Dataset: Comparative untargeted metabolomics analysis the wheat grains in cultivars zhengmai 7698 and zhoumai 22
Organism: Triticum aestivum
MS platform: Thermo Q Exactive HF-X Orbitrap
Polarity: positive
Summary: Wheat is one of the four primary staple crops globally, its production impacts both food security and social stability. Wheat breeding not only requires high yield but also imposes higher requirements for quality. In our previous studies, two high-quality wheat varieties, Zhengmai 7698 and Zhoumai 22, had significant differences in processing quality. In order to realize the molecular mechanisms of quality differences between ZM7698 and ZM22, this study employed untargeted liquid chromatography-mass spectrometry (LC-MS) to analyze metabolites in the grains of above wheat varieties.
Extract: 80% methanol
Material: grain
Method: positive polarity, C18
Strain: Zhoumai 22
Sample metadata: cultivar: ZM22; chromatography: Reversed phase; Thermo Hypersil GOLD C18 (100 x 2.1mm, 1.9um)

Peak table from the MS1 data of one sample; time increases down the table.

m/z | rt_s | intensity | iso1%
425.785 | 698 | 5.8e6 | -
246.932 | 698 | 4.2e6 | -
554.514 | 699 | 1.2e7 | 39
528.720 | 699 | 1.2e7 | -
716.567 | 699 | 6.8e6 | -
117.009 | 699 | 5.2e6 | -
736.042 | 699 | 4.3e6 | -
437.330 | 699 | 4.0e6 | -
149.045 | 700 | 6.6e6 | -
536.504 | 700 | 6.0e6 | 41
148.991 | 700 | 4.3e6 | -
167.059 | 700 | 1.6e7 | -
168.031 | 700 | 1.3e7 | -
754.522 | 700 | 8.3e6 | 55
608.501 | 700 | 7.1e6 | -
779.552 | 700 | 6.3e6 | 58
280.975 | 700 | 6.3e6 | -
148.981 | 700 | 5.0e6 | -
758.050 | 700 | 4.9e6 | -
359.247 | 700 | 4.8e6 | -
139.025 | 700 | 4.6e6 | -
263.994 | 700 | 4.1e6 | -
231.967 | 700 | 3.8e6 | -
116.981 | 701 | 2.0e7 | -
800.519 | 701 | 1.3e7 | -
762.591 | 701 | 1.2e7 | -
131.002 | 701 | 8.0e6 | -
264.990 | 701 | 5.8e6 | -
249.101 | 701 | 4.7e6 | -
735.541 | 701 | 4.2e6 | -
392.915 | 701 | 4.2e6 | -
218.986 | 701 | 3.9e6 | -
419.737 | 701 | 2.0e7 | 48
148.978 | 701 | 8.1e6 | -
410.762 | 701 | 5.3e6 | -
203.059 | 701 | 4.0e6 | -
484.716 | 701 | 4.0e6 | -
149.019 | 702 | 2.2e7 | -
149.018 | 702 | 2.1e7 | -
116.991 | 702 | 1.4e7 | -
116.979 | 702 | 9.3e6 | -
116.963 | 702 | 6.7e6 | -
593.699 | 702 | 6.1e6 | -
204.970 | 702 | 6.0e6 | -
226.999 | 702 | 5.0e6 | -
280.966 | 702 | 4.9e6 | -
649.501 | 702 | 2.7e7 | 42
232.928 | 702 | 2.5e7 | -
250.937 | 702 | 2.5e7 | -
344.876 | 702 | 2.0e7 | -
394.912 | 702 | 1.5e7 | -
604.791 | 702 | 9.4e6 | -
124.976 | 702 | 6.2e6 | -
636.818 | 702 | 6.2e6 | -
380.895 | 702 | 6.1e6 | -
250.975 | 702 | 4.4e6 | -
538.886 | 702 | 4.2e6 | -
181.035 | 702 | 4.1e6 | -
855.206 | 702 | 4.1e6 | 79
492.844 | 702 | 4.0e6 | -
474.833 | 703 | 3.0e7 | 9
653.453 | 703 | 2.4e7 | -
897.480 | 703 | 8.6e6 | -
432.216 | 703 | 8.3e6 | -
152.008 | 703 | 7.3e6 | -
232.964 | 703 | 7.2e6 | -
362.886 | 703 | 6.6e6 | -
327.227 | 703 | 6.6e6 | -
844.536 | 703 | 6.6e6 | 51
385.907 | 703 | 6.0e6 | -
801.518 | 703 | 5.5e6 | -
333.237 | 703 | 5.0e6 | 52
451.355 | 703 | 5.0e6 | -
450.886 | 703 | 4.0e6 | -
219.054 | 703 | 3.9e6 | -
153.043 | 704 | 1.7e7 | -
148.998 | 704 | 1.1e7 | -
116.994 | 704 | 7.5e6 | -
441.881 | 704 | 5.7e6 | -
257.010 | 704 | 4.6e6 | -
149.039 | 704 | 3.9e6 | -
149.023 | 704 | 1.0e7 | -
408.746 | 704 | 8.6e6 | 55
116.976 | 704 | 7.9e6 | -
116.979 | 704 | 7.6e6 | -
107.000 | 704 | 5.6e6 | -
217.075 | 704 | 5.6e6 | -
246.929 | 704 | 5.5e6 | -
116.981 | 705 | 2.1e7 | -
282.963 | 705 | 1.7e7 | -
116.996 | 705 | 9.6e6 | -
279.974 | 705 | 1.9e7 | -
149.047 | 705 | 7.6e6 | -
480.225 | 705 | 7.5e6 | 39
246.937 | 705 | 7.1e6 | -
521.698 | 705 | 7.0e6 | 44
117.010 | 705 | 6.3e6 | -
246.932 | 705 | 4.4e6 | -
873.480 | 706 | 1.7e7 | 49
353.236 | 706 | 1.2e7 | -
149.001 | 706 | 1.1e7 | -
533.196 | 706 | 6.7e6 | -
563.172 | 706 | 5.9e6 | -
490.806 | 706 | 4.7e6 | -
464.748 | 707 | 2.5e7 | -
654.457 | 707 | 9.1e6 | 35
149.025 | 707 | 8.1e6 | -
152.008 | 707 | 7.1e6 | -
898.484 | 707 | 4.8e6 | -
295.946 | 707 | 4.6e6 | -
411.362 | 707 | 1.9e7 | -
594.706 | 707 | 4.7e6 | 58
491.220 | 708 | 2.4e7 | 53
230.890 | 708 | 1.5e7 | -
521.196 | 708 | 1.5e7 | -
449.318 | 708 | 1.4e7 | 33
260.921 | 708 | 8.4e6 | -
392.874 | 708 | 7.2e6 | -
378.895 | 708 | 4.6e6 | -
411.770 | 708 | 1.2e7 | 60
465.250 | 708 | 1.0e7 | 37
432.722 | 708 | 8.2e6 | -
529.727 | 708 | 7.9e6 | 54
527.341 | 708 | 7.1e6 | 34
221.593 | 708 | 4.3e6 | -
456.217 | 708 | 4.2e6 | 58
116.979 | 709 | 7.7e6 | -
248.901 | 709 | 5.7e6 | -
559.367 | 709 | 4.4e6 | -
412.366 | 710 | 6.2e6 | -
149.045 | 710 | 6.1e6 | -
312.922 | 711 | 4.2e6 | -
236.915 | 712 | 8.1e6 | -
268.941 | 712 | 1.8e7 | -
214.990 | 712 | 1.8e7 | -
247.016 | 712 | 1.2e7 | -
138.983 | 712 | 1.0e7 | -
344.948 | 712 | 9.8e6 | -
284.914 | 712 | 8.9e6 | -
154.956 | 712 | 6.8e6 | -
166.002 | 712 | 6.4e6 | -
171.010 | 712 | 6.3e6 | -
270.938 | 712 | 5.9e6 | -
295.960 | 712 | 5.2e6 | -
233.000 | 712 | 4.2e6 | -
149.019 | 713 | 1.9e7 | -
103.978 | 716 | 2.0e7 | -
181.035 | 716 | 3.9e6 | -
